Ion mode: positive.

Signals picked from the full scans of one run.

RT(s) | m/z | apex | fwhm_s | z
920 | 650.652 | 2.6e1 | 6 | -
920 | 541.209 | 2.6e1 | 4 | -
920 | 241.892 | 2.4e1 | 6 | -
920 | 700.673 | 1.6e1 | 5 | -
920 | 547.496 | 1.4e1 | 5 | -
920 | 617.423 | 1.4e1 | 4 | -
920 | 728.665 | 1.3e1 | 5 | -
920 | 545.494 | 1.3e1 | 3 | -
921 | 536.516 | 4.3e1 | 8 | -
921 | 467.284 | 2.3e1 | 6 | -
921 | 481.316 | 2.0e1 | 4 | -
921 | 646.635 | 1.7e1 | 3 | -
921 | 649.644 | 1.6e1 | 9 | -
921 | 675.658 | 1.6e1 | 5 | -
921 | 124.967 | 1.5e1 | 9 | -
921 | 584.511 | 1.5e1 | 7 | -
921 | 625.654 | 1.4e1 | 3 | -
921 | 533.500 | 1.2e1 | 5 | -
921 | 594.598 | 4.3e1 | 9 | -
921 | 568.590 | 2.9e1 | 5 | -
921 | 577.559 | 2.1e1 | 8 | -
921 | 676.682 | 1.9e1 | 5 | -
921 | 244.891 | 1.8e1 | 6 | -
921 | 137.969 | 1.3e1 | 12 | -
921 | 545.408 | 1.0e1 | 4 | -
921 | 149.026 | 1.0e1 | 7 | -
922 | 482.465 | 2.0e1 | 5 | -
922 | 674.637 | 1.9e1 | 4 | -
922 | 686.649 | 1.8e1 | 3 | -
922 | 483.474 | 1.3e1 | 5 | -
922 | 540.550 | 4.7e1 | 7 | -
922 | 592.581 | 4.4e1 | 14 | -
922 | 522.508 | 4.1e1 | 28 | 1
922 | 609.602 | 2.0e1 | 5 | -
922 | 519.475 | 1.4e1 | 5 | -
922 | 639.151 | 1.2e1 | 6 | -
922 | 467.267 | 1.1e1 | 6 | -
923 | 550.538 | 5.0e1 | 5 | -
923 | 590.568 | 4.4e1 | 11 | 1
923 | 117.966 | 2.5e1 | 5 | -
